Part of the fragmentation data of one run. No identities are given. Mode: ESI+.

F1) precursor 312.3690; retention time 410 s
mz,Int.
105.033,0.97
149.060,1.00
149.100,0.70
175.030,0.61
190.846,0.61
202.946,0.64
207.180,0.67
207.214,0.67
244.066,0.70
247.989,0.58
271.262,0.97
296.065,0.61
297.264,0.88

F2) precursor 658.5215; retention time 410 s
mz,Int.
113.064,0.21
115.113,0.25
124.079,0.21
146.092,0.29
173.153,0.81
174.159,0.23
177.110,0.37
221.138,0.71
231.191,0.65
245.135,0.24
308.261,0.21
459.280,0.48
574.375,0.21
641.481,1.00

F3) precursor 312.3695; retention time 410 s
mz,Int.
111.120,0.75
149.062,1.00
265.060,0.39
268.295,0.43
269.184,0.49
271.275,0.51
272.896,0.55
284.119,0.37
294.218,0.47

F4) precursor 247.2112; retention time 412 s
mz,Int.
95.085,0.40
107.087,0.44
109.101,0.29
113.092,0.25
123.080,0.48
143.105,0.29
151.111,0.25
161.135,0.26
177.156,0.36
189.163,0.56
222.154,0.29
227.114,0.31
229.194,1.00
236.036,0.26

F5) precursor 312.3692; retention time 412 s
mz,Int.
105.033,0.24
149.060,1.00
153.093,0.27
205.150,0.28
238.793,0.24
294.051,0.25

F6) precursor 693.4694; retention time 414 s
mz,Int.
102.066,0.35
133.085,1.00
146.094,0.36
168.108,0.30
177.112,0.68
199.141,0.28
205.006,0.26
221.139,0.58
243.152,0.32
254.290,0.26
255.144,0.26
265.162,0.44
317.705,0.32
353.079,0.26

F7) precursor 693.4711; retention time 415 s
mz,Int.
102.068,0.53
133.086,0.80
146.090,0.45
177.113,0.64
191.789,0.26
199.128,0.26
221.137,1.00
230.156,0.40
237.137,0.27
303.674,0.27
355.275,0.32
365.234,0.30
377.214,0.32
384.284,0.27

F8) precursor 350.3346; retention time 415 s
mz,Int.
119.090,0.06
133.086,0.06
151.096,0.51
222.197,0.06
237.771,0.05
271.259,0.07
318.744,0.05
333.298,1.00
334.300,0.24
347.217,0.06
347.253,0.06
347.728,0.11
348.227,0.14
350.331,0.06

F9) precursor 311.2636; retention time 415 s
mz,Int.
211.026,0.92
221.096,1.00
223.105,0.88
270.242,0.88
288.074,0.83
289.294,0.92
299.816,0.92
309.103,0.92

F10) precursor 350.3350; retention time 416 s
mz,Int.
123.042,0.07
133.082,0.09
151.095,1.00
152.100,0.10
183.208,0.07
217.106,0.06
227.204,0.06
267.198,0.07
273.201,0.06
333.300,0.26
334.304,0.13
347.227,0.06
347.730,0.11
348.734,0.07

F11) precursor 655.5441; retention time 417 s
mz,Int.
115.112,0.46
117.089,0.22
133.085,0.18
146.093,0.07
168.109,0.08
173.154,1.00
174.157,0.10
175.133,0.17
176.139,0.07
177.112,0.15
221.137,0.09
231.194,0.40
233.175,0.11
289.235,0.12

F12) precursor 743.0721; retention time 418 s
mz,Int.
102.066,0.40
117.090,0.52
133.085,0.86
173.152,1.00
175.130,0.46
177.111,0.34
231.198,0.80
243.174,0.40
269.717,0.63
270.222,0.42
291.214,0.39
356.784,0.33
357.764,0.35
741.524,0.34

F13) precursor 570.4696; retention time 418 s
mz,Int.
133.086,0.28
134.090,0.17
177.110,0.15
190.124,0.08
271.269,0.11
315.289,0.24
371.226,0.17
443.336,0.12
487.361,0.16
488.369,0.09
553.427,1.00
554.436,0.40
554.603,0.08
555.429,0.12

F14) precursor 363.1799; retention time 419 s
mz,Int.
105.033,0.11
117.091,0.10
133.083,0.11
152.060,0.10
154.072,0.11
164.078,0.11
173.047,0.11
215.089,0.10
243.116,0.13
251.044,1.00
252.047,0.30
309.890,0.11
315.278,0.11
321.108,0.14

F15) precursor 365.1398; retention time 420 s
mz,Int.
157.124,0.61
205.099,0.58
243.100,0.70
251.052,1.00
253.906,0.58
297.260,0.58
308.851,0.61
321.885,0.73
324.735,0.79
325.373,0.64
333.201,0.64
347.327,0.91
363.317,0.64

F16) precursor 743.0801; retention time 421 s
mz,Int.
115.111,0.57
117.092,0.42
159.140,0.24
173.152,1.00
174.157,0.31
176.134,0.32
231.195,0.49
232.197,0.34
233.171,0.29
269.719,0.38
289.240,0.33
298.736,0.26
299.240,0.25
327.755,0.31

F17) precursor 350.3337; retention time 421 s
mz,Int.
113.138,0.07
127.151,0.06
133.085,0.17
148.090,0.06
150.136,0.06
151.097,1.00
152.101,0.10
195.210,0.06
265.112,0.06
271.268,0.09
284.723,0.06
333.297,0.64
334.302,0.15
335.299,0.08

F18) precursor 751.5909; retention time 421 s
mz,Int.
117.090,0.56
124.078,0.51
133.084,1.00
173.152,0.85
175.131,0.35
177.113,0.41
221.137,0.34
289.236,0.46
298.183,0.43
311.295,0.38
312.295,0.33
355.278,0.87
743.058,0.34
743.579,0.55

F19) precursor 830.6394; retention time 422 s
mz,Int.
115.075,0.40
145.114,0.40
146.088,0.40
157.122,0.85
173.152,0.61
199.124,0.40
212.166,0.42
215.163,1.00
231.165,0.45
273.204,0.68
298.740,0.44
368.421,0.40
395.195,0.42
813.576,0.63

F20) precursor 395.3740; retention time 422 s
mz,Int.
105.069,0.06
133.086,0.31
145.100,0.16
147.118,0.08
159.116,0.08
173.131,0.06
177.112,0.11
183.208,0.08
195.123,0.61
241.194,0.11
275.271,0.09
377.325,1.00
378.329,0.27
379.332,0.07

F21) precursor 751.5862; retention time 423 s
mz,Int.
115.111,0.37
117.090,0.43
124.080,0.40
133.089,0.25
173.153,1.00
175.132,0.42
177.108,0.40
233.178,0.35
291.220,0.44
365.132,0.28
371.237,0.34
537.065,0.28
743.067,0.33
744.070,0.34

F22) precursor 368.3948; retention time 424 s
mz,Int.
92.062,0.15
136.974,0.17
179.178,0.23
215.075,0.15
233.189,0.17
297.755,0.20
324.328,0.21
325.323,0.13
338.377,0.10
351.404,0.15
366.139,1.00
366.377,0.21

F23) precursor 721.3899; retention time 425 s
mz,Int.
173.152,0.80
199.125,0.46
210.113,0.59
214.154,0.70
289.240,0.70
317.701,0.41
356.281,0.41
386.403,0.52
601.429,0.85
602.429,1.00
620.443,0.42
641.475,0.52
696.625,0.43
714.042,0.43

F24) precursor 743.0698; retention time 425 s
mz,Int.
115.112,0.64
117.091,0.81
173.154,0.75
231.195,1.00
250.199,0.41
269.718,0.37
272.196,0.32
289.237,0.54
298.743,0.77
299.241,0.38
327.762,0.37
347.280,0.32
414.822,0.40
663.454,0.30

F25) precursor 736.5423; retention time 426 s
mz,Int.
115.112,0.69
117.092,1.00
173.153,0.83
175.131,0.77
176.135,0.50
231.194,0.31
233.172,0.62
235.177,0.30
291.216,0.39
349.255,0.32
390.258,0.26
658.501,0.30
732.567,0.52
733.576,0.30

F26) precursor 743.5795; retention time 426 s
mz,Int.
115.076,0.19
115.111,0.42
133.091,0.16
173.153,1.00
175.131,0.20
231.194,0.55
232.196,0.17
233.178,0.18
241.194,0.14
250.202,0.15
269.719,0.31
298.738,0.17
347.279,0.17
356.781,0.14

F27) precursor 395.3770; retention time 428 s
mz,Int.
105.071,0.35
109.101,0.20
117.070,0.27
131.083,0.28
133.101,0.56
145.101,0.77
147.116,0.33
157.100,0.25
159.118,1.00
187.143,0.23
199.147,0.22
201.162,0.26
241.192,0.34
255.208,0.18

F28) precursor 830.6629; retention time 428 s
mz,Int.
115.071,0.14
115.107,0.20
117.092,0.24
157.122,1.00
158.122,0.14
177.114,0.21
215.166,0.74
233.176,0.17
269.719,0.21
273.205,0.58
291.216,0.38
331.241,0.22
463.827,0.16
813.588,0.28

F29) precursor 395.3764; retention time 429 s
mz,Int.
109.100,0.22
131.087,0.41
133.100,0.50
145.101,1.00
147.116,0.26
159.117,0.53
160.121,0.20
161.132,0.34
187.145,0.19
199.148,0.25
207.210,0.19
227.179,0.19
241.193,0.30
275.272,0.28

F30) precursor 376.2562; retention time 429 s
mz,Int.
115.112,0.54
154.067,0.48
173.050,0.52
174.086,0.79
203.110,1.00
209.157,0.52
214.158,0.56
220.021,0.60
231.085,0.71
249.101,0.65
289.133,0.96
307.150,0.50
336.290,0.54
347.176,0.69

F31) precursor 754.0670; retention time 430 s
mz,Int.
115.111,0.07
117.090,0.09
133.087,0.03
173.152,0.13
174.159,0.04
231.193,0.05
311.290,0.04
743.054,0.05
743.565,0.03
751.497,1.00
751.575,0.52
751.809,0.03
752.074,0.50
752.501,0.36

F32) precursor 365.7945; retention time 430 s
mz,Int.
115.107,0.35
117.098,0.49
149.137,0.34
173.151,1.00
175.135,0.34
214.163,0.38
231.192,0.29
233.128,0.31
243.182,0.32
312.868,0.31
324.336,0.22
336.760,0.42
347.308,0.22
349.260,0.57

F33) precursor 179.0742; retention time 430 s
mz,Int.
89.039,0.04
103.054,0.07
105.072,0.05
118.042,0.10
119.042,0.04
128.951,0.08
133.063,0.22
158.967,0.04
161.060,1.00
162.063,0.15
163.941,0.04

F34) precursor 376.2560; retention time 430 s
mz,Int.
174.152,0.37
179.077,0.43
184.076,0.40
201.110,0.40
203.112,0.51
213.094,0.37
215.118,0.42
232.099,0.60
249.098,0.43
263.122,0.45
289.136,1.00
307.142,0.57
356.069,0.38
374.356,0.51

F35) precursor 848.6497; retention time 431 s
mz,Int.
133.086,0.42
221.137,0.46
287.144,0.46
294.187,0.31
327.715,0.31
331.238,0.34
380.284,0.34
421.850,0.31
428.269,0.35
469.978,0.33
485.460,0.36
728.122,0.39
831.603,1.00
832.591,0.48

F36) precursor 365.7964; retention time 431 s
mz,Int.
152.123,0.70
157.125,0.58
173.156,0.97
174.141,0.73
185.134,0.64
190.961,0.82
217.199,0.73
229.018,0.58
233.177,0.94
259.244,0.73
297.679,0.73
347.316,1.00
361.199,0.70
363.304,0.61

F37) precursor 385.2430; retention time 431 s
mz,Int.
129.971,0.18
161.014,0.19
217.062,0.18
311.344,0.18
311.846,0.19
338.377,0.35
339.378,0.19
350.377,0.19
351.377,0.24
360.258,0.21
368.387,1.00
369.394,0.19
383.328,0.28
385.239,0.67

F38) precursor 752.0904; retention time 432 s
mz,Int.
115.111,0.85
117.090,0.61
173.153,1.00
174.157,0.40
175.131,0.35
231.194,0.46
233.174,0.44
234.181,0.31
298.743,0.39
311.216,0.40
387.409,0.32
743.049,0.48
743.555,0.42
744.077,0.33

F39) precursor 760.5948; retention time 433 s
mz,Int.
102.067,0.46
133.086,0.65
146.095,0.36
155.100,0.39
177.111,1.00
199.125,0.29
221.139,0.50
243.151,0.33
265.166,0.52
743.546,0.43
757.028,0.40
757.531,0.34
758.024,0.30
758.595,0.30

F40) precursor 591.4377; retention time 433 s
mz,Int.
124.081,0.13
133.086,0.31
144.076,0.08
146.093,0.14
155.101,0.10
177.111,0.17
190.118,0.08
199.124,0.11
210.116,0.08
212.133,0.11
221.138,0.17
411.361,1.00
412.363,0.32
429.368,0.09

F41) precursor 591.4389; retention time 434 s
mz,Int.
102.067,0.08
107.046,0.06
133.084,0.17
166.090,0.06
168.108,0.08
177.111,0.17
188.102,0.10
221.139,0.13
254.140,0.08
265.167,0.06
411.361,1.00
412.364,0.24
413.368,0.06
429.373,0.13

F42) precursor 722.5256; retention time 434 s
mz,Int.
131.072,0.53
133.085,1.00
143.069,0.34
173.156,0.73
177.110,0.95
214.151,0.34
243.185,0.34
298.735,0.34
363.231,0.37
381.227,0.38
387.399,0.35
433.284,0.38
701.520,0.35
714.042,0.42

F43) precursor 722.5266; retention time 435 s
mz,Int.
102.068,0.25
124.082,0.45
133.085,0.65
146.092,0.26
155.099,0.37
168.105,0.29
177.112,1.00
190.122,0.23
199.126,0.35
212.132,0.22
221.140,0.46
243.151,0.20
265.162,0.23
377.218,0.17

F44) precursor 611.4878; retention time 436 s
mz,Int.
102.067,0.43
124.080,0.32
133.085,0.84
146.094,0.22
155.097,0.22
177.112,1.00
190.118,0.28
199.125,0.42
221.139,0.81
243.152,0.65
265.164,0.45
287.179,0.29
309.188,0.39
325.263,0.21

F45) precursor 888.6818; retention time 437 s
mz,Int.
117.092,0.58
133.085,1.00
157.123,0.80
177.109,0.70
243.154,0.28
358.273,0.29
393.265,0.37
809.092,0.29
871.634,0.29
884.356,0.32
885.160,0.34
885.348,0.29
886.168,0.28
886.750,0.27

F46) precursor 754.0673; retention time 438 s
mz,Int.
115.112,0.09
117.091,0.11
133.086,0.04
173.153,0.15
175.132,0.06
231.194,0.10
233.174,0.05
743.057,0.08
743.564,0.12
744.068,0.04
746.036,0.04
750.988,0.04
751.573,1.00
752.073,1.00

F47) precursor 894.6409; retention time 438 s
mz,Int.
133.086,0.37
177.112,0.33
217.097,0.28
449.260,0.30
737.239,0.23
851.567,0.99
852.572,0.74
853.576,0.26
855.596,0.31
890.667,1.00
891.669,0.56
892.181,0.23
892.668,0.41
892.976,0.36

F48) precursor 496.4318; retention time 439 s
mz,Int.
102.066,0.09
133.086,0.18
134.086,0.07
177.113,0.18
195.117,0.06
233.175,0.07
241.255,0.08
283.174,0.35
284.176,0.12
285.278,0.13
329.300,0.07
391.351,0.05
479.392,1.00
480.399,0.35

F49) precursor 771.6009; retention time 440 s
mz,Int.
115.111,0.47
117.090,0.28
124.080,0.28
133.086,0.28
155.099,0.22
168.108,0.27
173.152,1.00
177.112,0.30
199.128,0.29
221.138,0.30
231.198,0.51
233.176,0.25
243.150,0.18
289.237,0.24

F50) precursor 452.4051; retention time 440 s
mz,Int.
133.086,0.16
157.120,0.10
177.111,0.14
178.120,0.05
221.137,0.13
239.147,0.58
240.151,0.10
273.205,0.06
285.281,0.10
329.302,0.06
369.286,0.07
435.366,1.00
436.373,0.27
437.378,0.10

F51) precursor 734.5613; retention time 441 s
mz,Int.
115.111,0.14
117.090,0.42
133.085,0.16
173.153,0.55
175.134,0.13
177.113,0.20
231.197,0.41
233.176,0.16
289.236,0.23
382.404,0.29
383.405,0.13
400.415,1.00
401.418,0.32
731.570,0.15

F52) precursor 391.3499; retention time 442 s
mz,Int.
125.133,0.08
127.146,0.08
133.086,0.56
134.090,0.05
151.099,0.13
155.178,0.06
177.110,0.20
195.122,1.00
196.125,0.11
197.225,0.08
233.172,0.06
285.279,0.12
295.259,0.05
329.300,0.08

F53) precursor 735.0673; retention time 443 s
mz,Int.
115.110,0.28
117.090,0.64
133.085,0.50
146.095,0.22
155.097,0.21
173.153,0.64
175.132,1.00
177.112,0.63
190.121,0.31
221.138,0.33
231.195,0.43
233.173,0.52
265.164,0.21
291.218,0.36

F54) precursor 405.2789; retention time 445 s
mz,Int.
115.109,0.26
171.138,1.00
172.142,0.27
173.155,0.43
203.112,0.43
243.171,0.25
255.967,0.29
272.197,0.22
289.126,0.25
307.142,0.25
347.169,0.39
391.336,0.49
397.286,0.25
402.417,0.53

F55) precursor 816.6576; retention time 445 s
mz,Int.
111.040,0.22
133.085,0.38
162.047,0.23
175.133,0.43
199.124,0.26
210.123,0.22
221.134,0.35
382.408,0.52
386.405,0.29
400.414,1.00
401.413,0.24
507.238,0.22
531.954,0.24
771.585,0.28

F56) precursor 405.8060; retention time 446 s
mz,Int.
115.110,0.42
203.112,0.62
205.107,0.61
231.091,0.62
243.175,0.63
249.099,0.70
271.122,0.39
279.012,0.38
289.134,0.61
290.135,0.53
347.169,1.00
386.814,0.38
397.283,0.87
397.784,0.54

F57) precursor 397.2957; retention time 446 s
mz,Int.
115.111,0.80
117.091,0.31
133.100,0.28
173.154,1.00
185.137,0.47
214.154,0.53
231.197,0.58
261.204,0.36
289.237,0.27
291.215,0.28
311.224,0.31
347.281,0.28
352.392,0.43
382.401,0.75

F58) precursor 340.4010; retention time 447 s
mz,Int.
105.035,0.45
163.070,1.00
258.093,0.55
320.364,0.45
338.112,0.61
338.236,0.43

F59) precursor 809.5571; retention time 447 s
mz,Int.
122.061,0.62
124.079,0.65
138.107,0.62
177.111,1.00
233.070,0.62
292.985,0.75
431.777,0.72
479.243,0.67
625.819,0.70
695.041,0.67
721.790,0.67
750.186,0.70
756.527,0.70
807.584,0.67

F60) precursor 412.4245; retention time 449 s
mz,Int.
109.104,0.10
111.115,0.07
153.052,0.08
169.157,0.09
304.298,0.08
323.328,0.09
364.396,0.23
365.389,0.05
394.404,1.00
395.405,0.54
396.422,0.05
402.293,0.08
409.277,0.10
410.310,0.09

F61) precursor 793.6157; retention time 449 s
mz,Int.
115.109,0.16
117.089,0.26
133.087,0.19
173.155,0.29
191.057,0.14
231.195,0.17
232.200,0.19
233.201,0.14
693.611,0.15
756.528,0.22
789.613,1.00
790.613,0.86
791.546,0.33
791.621,0.20

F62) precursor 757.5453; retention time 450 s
mz,Int.
115.110,0.05
173.153,0.07
283.261,0.02
429.281,0.02
746.038,0.03
754.052,0.50
754.552,1.00
755.053,0.51
755.554,0.16

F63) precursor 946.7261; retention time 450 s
mz,Int.
115.072,0.58
133.087,1.00
157.123,0.95
173.152,0.65
175.131,0.48
215.161,0.63
216.102,0.40
216.163,0.43
311.186,0.38
400.421,0.43
677.428,0.40
685.373,0.40
943.774,0.48
944.608,0.78

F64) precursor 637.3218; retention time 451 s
mz,Int.
102.067,0.22
124.079,0.36
133.085,1.00
146.093,0.22
155.097,0.30
168.106,0.30
177.112,0.78
199.125,0.47
210.116,0.18
221.138,0.58
243.151,0.20
265.162,0.20
337.022,0.21
581.237,0.16

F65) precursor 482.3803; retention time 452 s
mz,Int.
117.093,0.20
157.120,0.48
206.140,0.17
215.165,0.22
233.175,0.24
262.204,0.15
293.203,0.17
322.225,0.32
473.856,1.00
474.355,0.51
474.866,0.16
476.333,0.63
476.836,0.57
477.340,0.16

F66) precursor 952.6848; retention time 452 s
mz,Int.
158.011,0.13
270.719,0.14
389.312,0.21
603.522,0.18
604.526,0.18
793.553,0.16
823.480,0.15
902.678,0.14
909.609,0.47
910.617,0.35
912.620,0.17
925.398,0.17
948.710,1.00
949.714,0.59

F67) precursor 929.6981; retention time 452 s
mz,Int.
115.074,0.23
117.090,0.15
157.123,1.00
158.125,0.18
175.132,0.14
189.042,0.17
215.164,0.67
233.072,0.14
233.178,0.14
273.208,0.43
331.253,0.30
349.260,0.15
447.342,0.15
754.554,0.12

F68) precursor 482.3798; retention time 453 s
mz,Int.
117.091,0.14
157.120,0.56
158.123,0.13
177.118,0.15
206.136,0.36
215.165,0.24
264.184,0.19
290.727,0.23
348.773,0.16
429.286,0.18
473.853,1.00
474.354,0.91
476.335,0.76
476.836,0.81

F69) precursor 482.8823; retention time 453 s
mz,Int.
117.089,0.16
157.123,0.51
206.139,0.35
215.164,0.18
233.178,0.13
235.158,0.27
264.181,0.14
273.212,0.10
293.706,0.10
473.854,1.00
474.355,0.49
474.861,0.22
476.332,0.52
476.832,0.20

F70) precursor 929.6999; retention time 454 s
mz,Int.
115.077,0.09
135.080,0.14
157.121,1.00
158.125,0.10
159.133,0.11
175.130,0.09
191.106,0.20
215.164,0.62
216.168,0.09
273.206,0.16
331.249,0.15
389.280,0.10
926.485,0.13
927.482,0.24

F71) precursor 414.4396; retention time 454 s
mz,Int.
117.091,0.04
173.153,0.03
233.175,0.04
352.392,0.04
366.411,0.03
378.409,0.03
379.411,0.05
394.400,0.06
395.402,0.03
396.419,1.00
397.422,0.32
398.421,0.06
412.323,0.03
412.362,0.10

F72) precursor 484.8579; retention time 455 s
mz,Int.
117.091,0.36
157.122,1.00
206.138,0.54
215.166,0.30
264.177,0.21
273.206,0.30
290.721,0.21
322.226,0.22
473.855,0.92
474.356,0.22
474.862,0.23
476.331,0.78
476.834,0.44
482.367,0.24

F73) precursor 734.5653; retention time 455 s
mz,Int.
115.111,0.42
117.090,0.39
124.080,0.13
133.086,0.33
173.153,1.00
175.133,0.26
177.112,0.13
231.195,0.48
233.174,0.29
289.237,0.21
291.214,0.17
349.258,0.14
407.298,0.12
732.234,0.12

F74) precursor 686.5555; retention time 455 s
mz,Int.
133.085,0.39
146.095,0.36
177.115,0.25
364.216,0.23
397.245,0.32
408.273,0.23
414.430,1.00
415.437,0.59
571.419,0.37
589.429,0.88
590.430,0.35
605.392,0.23
669.517,0.64
684.650,0.74

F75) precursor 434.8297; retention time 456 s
mz,Int.
115.111,0.65
173.153,0.46
185.132,0.33
203.114,0.40
214.156,0.40
231.195,0.37
243.174,0.30
289.138,0.29
301.217,0.33
423.825,0.31
424.829,0.36
426.302,1.00
426.807,0.96
432.364,0.30

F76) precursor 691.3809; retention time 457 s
mz,Int.
124.081,1.00
161.113,0.59
177.110,0.86
200.135,0.59
215.130,0.63
221.129,0.59
221.149,0.59
239.088,0.80
254.144,0.69
282.173,0.55
365.135,0.92
452.815,0.67
571.420,1.00
572.418,0.65

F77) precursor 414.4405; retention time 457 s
mz,Int.
115.111,0.03
117.091,0.12
173.154,0.04
175.132,0.12
233.176,0.04
352.391,0.03
366.409,0.03
378.409,0.06
396.420,1.00
397.423,0.20
398.425,0.03
412.365,0.03

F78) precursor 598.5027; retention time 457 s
mz,Int.
117.092,0.17
133.087,0.32
175.134,0.13
177.113,0.11
221.137,0.09
233.171,0.11
255.274,0.11
299.290,0.13
300.300,0.14
343.322,0.14
344.320,0.12
371.224,0.36
581.459,1.00
582.464,0.23

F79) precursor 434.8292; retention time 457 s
mz,Int.
115.111,0.34
117.092,0.30
173.153,0.61
193.141,0.29
203.107,0.31
214.154,0.60
231.194,0.33
243.180,0.33
289.131,0.40
347.173,0.80
423.829,0.64
424.326,0.56
426.304,1.00
426.806,0.59

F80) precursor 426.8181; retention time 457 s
mz,Int.
115.112,0.35
116.113,0.19
117.090,0.38
173.152,1.00
174.157,0.16
175.133,0.18
185.134,0.27
214.154,0.55
231.197,0.32
233.178,0.35
243.175,0.32
272.697,0.17
289.238,0.25
291.220,0.16

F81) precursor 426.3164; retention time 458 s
mz,Int.
115.112,0.57
173.153,1.00
174.158,0.20
175.134,0.23
185.135,0.53
214.155,0.83
231.194,0.32
233.174,0.34
243.177,0.22
272.199,0.18
272.696,0.20
289.235,0.24
423.827,0.20
424.333,0.20

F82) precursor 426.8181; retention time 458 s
mz,Int.
115.112,0.43
117.091,0.30
173.154,1.00
174.158,0.14
175.133,0.26
185.134,0.45
214.156,0.58
231.195,0.35
233.173,0.26
243.175,0.26
272.198,0.16
289.236,0.11
291.217,0.17
424.330,0.13

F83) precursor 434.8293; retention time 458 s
mz,Int.
115.111,0.42
117.092,0.30
173.153,0.78
174.157,0.31
185.135,0.38
203.112,0.47
214.154,0.65
231.195,0.40
243.176,0.59
249.095,0.30
423.831,0.43
426.306,1.00
426.810,0.40
427.304,0.42

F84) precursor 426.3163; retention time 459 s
mz,Int.
115.111,0.49
117.092,0.26
173.153,1.00
174.157,0.20
175.132,0.24
185.133,0.20
214.155,0.42
231.196,0.51
233.174,0.31
272.198,0.14
289.235,0.28
291.216,0.20
347.276,0.12
424.331,0.17

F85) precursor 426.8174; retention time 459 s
mz,Int.
115.111,0.43
117.090,0.21
173.154,1.00
174.156,0.14
175.132,0.20
185.133,0.37
214.155,0.63
231.194,0.40
233.175,0.18
243.176,0.27
272.196,0.19
289.236,0.12
347.278,0.12
371.240,0.11

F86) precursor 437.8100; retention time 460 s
mz,Int.
115.112,0.52
173.153,0.31
174.155,0.35
214.154,0.58
231.196,0.31
243.174,0.65
272.196,0.43
355.261,0.28
426.306,0.54
426.808,0.52
427.306,0.65
427.806,0.42
434.788,1.00
435.294,0.73

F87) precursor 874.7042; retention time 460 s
mz,Int.
173.155,0.78
175.136,0.52
233.176,0.68
289.233,0.46
309.287,0.50
340.224,0.48
347.277,0.52
414.429,0.52
428.281,0.52
440.225,0.50
523.386,0.61
829.607,0.54
870.589,0.46
871.592,1.00

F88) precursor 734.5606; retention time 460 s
mz,Int.
115.111,0.32
117.091,0.22
173.153,1.00
174.156,0.07
175.133,0.23
231.195,0.62
232.198,0.12
233.174,0.18
249.203,0.06
289.238,0.17
291.216,0.16
347.280,0.11
349.256,0.16
407.297,0.08

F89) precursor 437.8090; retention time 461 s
mz,Int.
115.115,0.24
117.091,0.30
173.151,1.00
214.153,0.25
231.094,0.24
231.196,0.32
243.183,0.28
339.283,0.60
419.246,0.67
426.303,0.80
426.809,0.36
434.794,0.64
435.290,0.39
435.317,0.37

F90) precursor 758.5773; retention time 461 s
mz,Int.
115.111,0.07
117.091,0.08
173.153,0.18
185.136,0.09
214.155,0.11
231.197,0.12
243.174,0.12
272.197,0.06
754.552,0.43
755.054,0.56
755.554,0.29
756.056,0.17
756.529,1.00
757.029,0.94

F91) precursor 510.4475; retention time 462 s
mz,Int.
133.086,0.15
173.155,0.18
177.110,0.12
191.105,0.08
195.121,0.10
213.112,0.10
221.139,0.08
231.193,0.08
239.148,0.08
255.264,0.08
283.174,0.32
493.410,1.00
494.410,0.25
495.413,0.14

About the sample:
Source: Homo sapiens
Acquired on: maXis
Study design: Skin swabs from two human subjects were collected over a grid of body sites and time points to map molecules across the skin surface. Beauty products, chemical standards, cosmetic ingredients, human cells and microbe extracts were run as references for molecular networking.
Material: skin swab
Title: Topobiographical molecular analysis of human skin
